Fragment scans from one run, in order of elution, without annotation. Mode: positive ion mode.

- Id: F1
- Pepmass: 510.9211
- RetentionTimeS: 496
Product m/z I
482.367     10
429.275     10
405.319     10
366.288     8
347.279     13
328.257     10
301.217     12
298.738     8
291.218     10
289.236     21
272.198     16
270.219     14
269.721     29
251.183     11
243.175     23
241.201     15
234.179     13
233.173     29
231.195     37
214.156     30
212.180     8
203.167     9
175.134     14
174.159     18
173.154     100
117.092     16
115.111     52
101.097     8
//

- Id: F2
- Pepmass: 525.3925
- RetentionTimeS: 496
Product m/z I
523.390     20
522.887     63
522.384     100
521.883     38
514.872     6
514.372     20
513.873     46
513.369     16
506.931     4
429.289     4
371.236     6
348.281     7
330.228     4
301.719     7
301.218     13
272.196     13
243.174     13
233.174     5
231.193     6
215.163     5
214.156     18
185.132     9
174.157     9
173.152     7
117.091     8
115.112     6
//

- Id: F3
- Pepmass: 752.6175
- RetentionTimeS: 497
Product m/z I
750.587     13
750.417     13
749.408     35
744.055     15
743.563     34
743.060     23
621.415     13
371.238     16
370.264     14
369.263     13
349.264     19
298.739     15
269.720     17
255.155     14
233.174     29
231.195     33
175.131     35
174.157     13
173.154     100
159.137     13
118.098     18
117.091     37
115.112     67
//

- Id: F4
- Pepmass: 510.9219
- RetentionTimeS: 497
Product m/z I
405.321     18
367.266     7
356.779     7
347.277     18
328.262     7
327.759     14
301.215     7
299.241     23
298.741     35
291.215     15
290.241     8
289.237     19
272.195     13
270.217     18
269.719     36
251.187     9
243.175     32
233.175     42
231.195     48
214.156     29
212.179     12
185.133     14
175.129     13
174.159     18
173.153     100
117.090     24
116.116     12
115.111     54
//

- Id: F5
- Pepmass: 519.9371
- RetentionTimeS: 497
Product m/z I
514.370     5
513.871     14
513.369     40
512.394     6
511.895     24
511.394     61
510.893     100
347.280     4
328.265     3
327.763     4
301.219     5
298.740     7
289.238     7
272.196     7
270.219     5
269.719     12
243.175     6
241.200     3
233.175     7
231.195     14
214.156     11
175.131     3
173.153     37
117.090     13
115.111     18
//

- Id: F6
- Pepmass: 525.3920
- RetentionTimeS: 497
Product m/z I
523.890     4
523.389     16
522.947     4
522.889     46
522.385     100
522.235     4
521.882     40
515.372     5
514.869     15
514.374     26
513.873     35
513.370     26
331.240     4
330.235     4
311.221     6
301.721     9
301.220     12
273.204     4
272.699     12
272.195     9
243.177     13
233.171     6
231.196     7
214.154     10
185.135     4
173.154     24
115.110     14
//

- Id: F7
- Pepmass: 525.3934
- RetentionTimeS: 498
Product m/z I
523.887     6
523.389     25
522.885     80
522.385     100
521.882     43
514.876     5
514.371     40
513.870     26
513.368     23
369.260     5
330.237     4
301.723     7
301.214     5
289.238     5
272.698     5
272.195     11
255.149     3
243.174     6
232.197     6
231.195     8
214.154     13
185.137     7
175.131     4
174.157     5
173.154     26
117.090     5
116.114     4
115.111     14
//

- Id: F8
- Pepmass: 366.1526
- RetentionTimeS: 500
Product m/z I
296.901     76
287.097     96
244.103     64
237.185     88
184.886     76
176.971     100
161.137     96
//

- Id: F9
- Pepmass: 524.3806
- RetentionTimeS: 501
Product m/z I
521.894     15
514.876     12
514.434     12
514.373     19
513.359     18
487.322     13
485.358     19
429.280     16
427.723     13
387.221     16
369.261     16
332.210     19
272.196     19
272.066     13
244.181     18
243.175     29
233.174     27
232.193     17
231.195     53
215.159     15
214.155     76
185.133     73
173.154     100
157.105     22
123.077     12
117.088     15
116.115     28
115.112     82
//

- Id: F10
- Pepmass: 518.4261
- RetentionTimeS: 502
Product m/z I
516.005     11
513.871     25
513.365     37
512.283     11
511.896     31
511.391     90
510.891     100
503.395     11
502.393     11
406.332     12
360.897     11
330.229     12
327.757     11
299.242     11
298.739     18
289.237     14
272.696     12
269.718     33
243.179     21
233.177     18
231.193     16
192.161     13
189.141     11
177.089     23
174.161     19
173.154     38
117.090     32
115.111     22
//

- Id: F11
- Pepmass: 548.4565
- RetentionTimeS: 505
Product m/z I
545.360     9
543.391     19
542.891     14
542.549     9
542.389     29
540.922     37
540.409     100
539.911     77
415.338     8
413.278     10
390.907     9
385.801     13
337.106     12
329.251     8
301.216     13
299.245     9
289.241     13
272.193     12
270.220     8
269.720     9
250.204     10
243.182     13
232.195     8
231.194     16
173.154     30
117.090     13
115.111     17
115.074     9
//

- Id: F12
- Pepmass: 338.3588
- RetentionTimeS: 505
Product m/z I
322.340     48
321.314     100
303.311     73
212.238     64
201.103     67
177.165     61
135.116     52
132.984     61
95.087      67
//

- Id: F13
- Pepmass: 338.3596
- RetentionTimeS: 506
Product m/z I
336.279     83
321.313     100
237.225     87
184.160     63
177.159     67
135.118     77
129.987     47
//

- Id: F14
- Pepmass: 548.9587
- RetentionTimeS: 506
Product m/z I
543.897     4
543.391     6
542.898     20
542.393     25
541.421     7
540.913     24
540.414     56
539.913     100
505.333     5
389.250     5
356.781     6
347.280     5
327.759     10
301.218     7
299.240     7
298.742     11
291.213     10
272.197     8
270.218     5
269.719     13
243.177     5
233.175     6
231.193     12
175.135     5
174.158     6
173.153     32
117.091     18
115.113     11
//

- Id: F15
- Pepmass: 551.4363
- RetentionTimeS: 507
Product m/z I
549.927     14
549.431     44
548.928     85
548.427     89
543.395     14
542.892     42
542.390     74
541.418     16
540.915     46
540.414     100
539.913     86
405.322     8
327.759     10
301.217     8
299.241     8
298.740     21
289.238     13
272.196     10
270.220     11
269.719     23
243.175     19
233.175     16
231.196     21
214.154     10
175.134     10
173.153     61
117.091     18
115.112     30
//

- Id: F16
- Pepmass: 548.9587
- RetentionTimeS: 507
Product m/z I
543.392     8
542.891     15
542.390     32
541.414     4
540.918     32
540.415     72
539.913     100
405.321     4
356.781     6
347.278     5
327.761     8
301.717     4
301.220     5
298.741     11
289.237     5
272.196     8
270.221     5
269.719     21
243.174     8
233.174     9
232.199     4
231.196     14
214.153     8
175.133     5
174.155     5
173.153     36
117.090     15
115.112     19
//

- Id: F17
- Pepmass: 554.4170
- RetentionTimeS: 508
Product m/z I
552.907     7
552.409     25
551.907     65
551.406     100
550.905     64
543.896     5
543.393     15
542.893     34
542.389     16
330.235     4
301.717     4
273.164     4
272.703     5
272.193     9
243.174     15
231.195     7
214.154     12
185.135     5
173.151     16
115.109     9
//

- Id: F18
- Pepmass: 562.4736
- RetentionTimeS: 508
Product m/z I
560.880     64
560.389     40
559.885     81
559.377     67
558.892     62
555.992     34
554.435     57
553.928     100
551.391     66
550.869     34
540.427     33
539.909     34
523.806     33
517.830     33
429.892     34
429.847     34
394.078     43
371.305     33
357.765     41
309.100     34
298.943     38
291.218     33
231.191     57
211.031     41
174.160     50
173.152     71
115.077     38
115.017     36
//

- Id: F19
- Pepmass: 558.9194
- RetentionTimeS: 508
Product m/z I
555.882     34
555.396     54
554.441     28
553.928     100
551.375     62
550.886     35
550.381     59
455.299     26
432.869     31
412.802     51
406.328     27
399.814     27
390.888     27
339.213     36
338.207     32
281.188     32
280.202     39
211.095     28
207.884     26
174.158     41
173.152     49
146.114     28
139.914     26
134.115     28
133.079     28
129.987     32
115.111     27
//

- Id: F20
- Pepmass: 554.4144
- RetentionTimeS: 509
Product m/z I
552.908     9
552.409     28
551.908     81
551.407     100
550.903     87
543.891     9
543.394     20
542.891     35
542.393     18
369.262     4
347.274     4
330.237     5
302.216     5
301.216     6
289.236     4
272.699     8
272.197     19
251.186     4
243.175     12
231.196     9
215.152     4
214.155     14
185.132     5
175.132     4
174.157     4
173.153     25
117.090     5
115.112     14
//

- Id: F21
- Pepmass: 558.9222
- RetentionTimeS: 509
Product m/z I
557.386     30
555.392     70
554.947     28
554.424     51
553.936     51
551.385     31
550.881     100
550.377     57
541.277     31
539.912     27
539.410     27
466.508     31
463.267     28
454.314     35
439.826     28
425.776     27
412.806     28
405.224     35
339.224     32
337.093     45
309.701     34
309.212     27
280.183     27
231.195     30
173.155     84
115.110     57
//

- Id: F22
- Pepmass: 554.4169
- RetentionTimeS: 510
Product m/z I
552.912     4
552.409     18
551.909     59
551.406     100
550.905     59
543.894     5
543.395     15
542.895     19
542.392     18
330.240     3
301.219     4
289.235     3
272.197     6
243.177     9
231.196     5
214.155     9
185.134     4
174.160     4
173.154     9
117.091     3
115.112     8
//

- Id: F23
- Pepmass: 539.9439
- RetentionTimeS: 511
Product m/z I
538.426     7
463.359     7
405.322     11
356.780     10
348.283     8
347.279     13
327.759     24
301.219     13
299.242     10
298.741     19
291.216     6
290.238     8
289.238     16
272.196     16
270.222     18
269.720     32
243.177     22
241.201     13
233.174     20
232.199     7
231.195     40
214.154     24
185.137     10
175.132     16
174.154     9
173.153     100
117.090     23
115.112     45
//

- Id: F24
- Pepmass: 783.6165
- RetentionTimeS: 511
Product m/z I
782.103     31
781.594     90
781.095     62
780.590     100
772.587     10
601.429     9
599.431     8
544.408     10
473.862     8
365.140     11
327.761     8
311.937     7
309.705     9
291.893     7
289.233     7
278.229     8
255.242     8
233.179     13
231.198     12
217.179     8
210.126     11
175.131     9
173.154     14
139.912     7
117.087     13
116.114     8
115.109     8
115.079     8
//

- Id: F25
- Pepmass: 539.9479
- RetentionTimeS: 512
Product m/z I
414.818     7
405.324     12
365.286     8
356.782     10
347.279     9
328.261     13
327.759     20
309.229     8
301.214     11
299.242     8
298.740     26
291.218     17
289.234     23
272.197     13
270.221     18
269.719     34
243.176     22
241.199     13
233.174     39
231.196     38
214.152     18
203.163     7
185.133     10
175.133     16
174.155     12
173.154     100
117.090     21
115.112     47
//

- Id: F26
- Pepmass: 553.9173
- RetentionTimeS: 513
Product m/z I
552.409     15
551.906     52
551.404     87
550.904     100
543.397     12
542.895     19
542.389     20
330.736     4
301.713     3
273.187     3
272.695     6
272.195     9
243.176     11
233.171     4
231.194     9
214.155     9
185.138     3
174.159     3
173.152     16
115.112     11
//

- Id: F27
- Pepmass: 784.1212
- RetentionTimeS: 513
Product m/z I
782.594     24
782.497     6
782.390     6
782.269     6
782.098     27
781.595     100
781.096     77
780.594     43
773.098     11
772.589     9
646.641     7
626.974     6
444.729     6
371.241     5
313.206     6
299.242     5
292.223     5
291.971     5
251.176     6
243.182     5
241.198     6
233.171     7
231.195     10
173.153     14
171.101     6
117.090     9
116.116     6
115.110     8
//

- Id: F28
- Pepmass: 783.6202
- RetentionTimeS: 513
Product m/z I
782.103     20
781.596     45
781.097     100
780.911     4
780.829     4
780.690     5
780.594     95
773.074     5
772.088     5
540.412     3
369.263     4
337.102     4
309.232     3
233.176     4
232.191     3
231.198     6
175.130     4
174.155     7
173.154     12
115.112     5
//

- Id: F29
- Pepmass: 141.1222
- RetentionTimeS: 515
Product m/z I
124.963     14
121.043     11
113.086     33
112.086     100
98.071      16
96.081      16
//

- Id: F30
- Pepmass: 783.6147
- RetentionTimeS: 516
Product m/z I
782.096     18
781.595     45
781.096     100
780.595     68
772.581     5
233.177     4
231.193     9
175.133     4
173.153     10
115.111     9
//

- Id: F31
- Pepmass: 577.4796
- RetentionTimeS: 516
Product m/z I
572.174     11
571.906     31
571.414     33
569.932     25
569.435     58
568.933     100
560.911     11
511.759     11
491.786     11
487.323     11
483.860     13
427.316     11
388.290     11
365.132     12
337.102     15
273.701     15
269.718     12
255.166     13
250.903     13
231.197     16
197.159     12
193.151     13
175.130     11
174.156     16
173.153     37
107.967     11
101.095     13
97.101      13
//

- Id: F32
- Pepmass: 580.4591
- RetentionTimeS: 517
Product m/z I
578.949     17
578.449     45
577.951     100
577.448     84
572.421     11
571.909     10
571.411     32
570.435     20
569.938     28
569.434     36
568.934     31
504.874     6
347.279     8
301.218     6
272.712     6
272.198     9
270.221     8
269.721     14
261.712     5
243.175     8
234.185     5
233.174     8
231.196     11
175.134     12
174.159     11
173.154     26
117.090     12
115.110     8
//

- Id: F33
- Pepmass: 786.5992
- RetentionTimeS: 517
Product m/z I
785.077     17
784.576     25
784.074     100
783.958     5
783.572     100
783.073     86
782.599     12
769.876     5
763.985     4
622.419     4
544.401     4
505.334     5
503.361     6
487.310     5
445.317     6
429.274     5
362.270     4
313.193     4
289.243     5
243.177     6
231.195     7
185.138     5
173.155     8
115.110     4
//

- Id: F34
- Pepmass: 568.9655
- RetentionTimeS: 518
Product m/z I
560.412     10
539.922     14
427.308     12
405.315     16
385.804     19
359.255     9
356.781     10
301.219     17
299.744     11
299.245     14
298.736     15
291.213     11
289.235     19
272.198     30
270.717     11
270.221     10
269.719     62
243.174     36
241.199     15
233.174     31
231.195     52
214.153     26
203.170     10
174.158     13
173.153     100
117.090     27
115.111     33
115.075     17
//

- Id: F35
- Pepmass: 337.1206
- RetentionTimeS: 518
Product m/z I
335.117     90
334.966     62
321.305     95
253.242     100
177.090     95
107.966     100
//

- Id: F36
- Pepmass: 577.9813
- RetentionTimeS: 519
Product m/z I
572.414     6
571.912     11
571.412     39
570.439     8
569.937     34
569.436     74
568.934     100
463.366     5
405.318     5
371.241     4
369.267     5
356.781     7
327.763     6
301.218     7
299.240     6
298.741     15
289.236     8
272.193     5
269.718     23
243.178     7
241.201     7
233.175     11
231.194     19
175.131     8
173.153     37
117.091     12
115.111     22
115.075     4
//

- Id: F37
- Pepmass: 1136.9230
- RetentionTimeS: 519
Product m/z I
1133.602    35
1120.742    44
994.041     44
980.696     47
687.819     51
488.977     49
347.283     47
269.912     51
231.198     37
173.157     100
157.124     44
150.838     47
117.092     81
//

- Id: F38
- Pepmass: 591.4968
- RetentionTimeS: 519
Product m/z I
589.881     37
589.740     29
589.397     43
588.913     65
588.416     100
588.080     39
587.925     36
583.959     41
583.553     33
583.451     84
582.945     55
580.391     39
569.427     65
507.818     29
483.821     31
347.291     29
333.217     28
299.242     33
298.730     33
279.199     25
264.935     33
249.067     28
233.173     40
231.197     33
231.014     29
174.157     25
159.142     29
117.095     31
//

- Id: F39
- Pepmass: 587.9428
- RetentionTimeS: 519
Product m/z I
586.427     79
585.445     77
584.912     45
584.402     45
583.448     38
582.947     100
582.411     64
581.758     38
580.752     36
580.450     36
579.904     98
579.440     61
562.146     48
560.417     36
443.281     38
421.916     39
419.869     36
380.940     38
365.132     38
350.939     36
310.202     39
285.230     46
280.183     39
233.167     62
174.068     41
173.157     38
141.055     39
129.987     34
//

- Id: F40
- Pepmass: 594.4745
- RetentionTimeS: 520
Product m/z I
592.969     26
592.467     69
591.966     79
591.879     7
591.592     6
591.465     100
583.449     12
582.950     14
576.811     7
573.916     6
569.937     13
568.932     8
554.414     6
548.778     6
521.405     7
507.818     6
497.375     6
415.327     6
407.315     7
349.295     7
312.757     7
233.171     6
231.196     12
214.941     6
214.154     6
174.160     6
173.158     12
115.111     9
//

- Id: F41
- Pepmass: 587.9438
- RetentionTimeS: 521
Product m/z I
586.429     25
584.928     36
584.417     52
583.457     45
582.948     59
581.416     34
581.097     26
580.402     46
579.892     35
579.398     100
506.779     24
478.884     24
362.270     25
338.230     25
327.757     30
313.267     24
283.735     25
231.197     47
173.153     68
117.096     39
115.110     40
//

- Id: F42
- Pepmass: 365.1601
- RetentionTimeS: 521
Product m/z I
325.051     71
243.104     100
197.975     75
151.095     82
141.071     68
107.967     68
//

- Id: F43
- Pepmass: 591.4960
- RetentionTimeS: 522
Product m/z I
589.427     24
589.385     13
588.915     39
588.414     28
587.913     34
583.954     16
583.454     40
582.951     100
580.920     13
571.276     9
569.427     16
568.935     13
548.075     9
541.463     9
525.424     11
499.835     10
354.809     9
347.166     9
341.782     9
325.224     9
292.860     9
280.177     9
232.196     10
231.199     13
193.153     11
175.133     16
173.155     29
115.110     14
//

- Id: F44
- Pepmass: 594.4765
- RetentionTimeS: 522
Product m/z I
592.972     22
592.469     44
591.966     85
591.873     5
591.713     3
591.465     100
591.394     11
590.886     6
585.909     3
584.454     5
583.959     4
583.454     15
582.950     12
572.438     4
571.406     5
569.430     6
568.883     3
539.401     4
396.114     4
298.741     3
289.238     5
288.200     3
233.173     4
231.192     4
174.156     5
173.153     14
117.093     8
115.106     4
//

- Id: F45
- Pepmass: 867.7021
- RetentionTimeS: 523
Product m/z I
786.560     36
786.025     52
785.539     53
783.573     55
660.999     34
582.973     30
582.397     52
541.435     36
480.386     33
450.945     30
348.289     34
292.224     34
282.959     31
255.198     30
252.196     30
233.173     33
233.140     31
231.196     72
226.950     31
222.897     38
174.155     30
173.155     41
139.912     30
137.130     34
133.079     30
117.091     34
115.111     100
114.892     30
//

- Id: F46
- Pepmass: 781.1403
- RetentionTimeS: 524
Product m/z I
779.585     6
775.562     6
774.565     8
773.091     6
772.584     14
772.079     13
487.326     9
482.359     5
371.252     5
311.219     9
309.229     7
291.218     11
289.240     11
233.174     27
232.199     7
231.195     33
176.137     8
175.131     29
174.156     15
173.153     100
117.091     53
115.112     46
99.081      6
//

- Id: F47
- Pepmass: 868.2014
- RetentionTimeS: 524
Product m/z I
866.055     26
859.637     41
852.604     24
830.933     24
788.060     29
787.563     26
786.559     54
786.050     44
785.546     35
784.083     24
783.056     24
782.944     26
582.399     24
538.422     24
485.344     24
445.316     37
430.758     26
408.310     28
407.294     27
395.900     26
366.133     27
235.166     27
233.175     19
173.152     100
157.122     31
117.090     60
116.116     31
115.111     56
//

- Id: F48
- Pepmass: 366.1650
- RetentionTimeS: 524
Product m/z I
261.911     74
261.088     93
197.969     70
150.029     100
//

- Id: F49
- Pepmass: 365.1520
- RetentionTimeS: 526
Product m/z I
363.303     54
305.100     60
253.869     66
252.878     71
243.102     71
225.153     63
192.948     100
184.878     54
151.095     63
//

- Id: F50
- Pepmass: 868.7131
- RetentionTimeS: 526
Product m/z I
825.086     29
787.038     30
786.528     29
786.018     29
784.052     31
783.076     46
773.350     29
756.721     30
747.321     29
685.282     30
628.784     31
534.682     31
507.455     36
488.318     33
436.114     29
429.282     29
371.246     34
337.097     29
290.235     33
233.199     37
232.197     31
231.196     100
174.151     36
173.154     90
145.124     39
117.092     54
115.109     90
115.076     40
//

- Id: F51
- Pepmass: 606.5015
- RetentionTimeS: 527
Product m/z I
600.430     100
599.456     34
598.456     82
597.953     97
569.433     28
551.067     31
444.366     39
441.921     34
385.795     31
367.362     28
359.260     30
357.277     30
339.265     30
327.771     32
325.201     30
298.740     35
272.195     35
270.710     30
269.723     30
233.173     28
175.130     49
173.156     62
146.126     38
139.073     32
118.089     28
116.114     35
115.111     31
99.080      37
//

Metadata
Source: Homo sapiens
Mass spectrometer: maXis
Material: skin swab
Project: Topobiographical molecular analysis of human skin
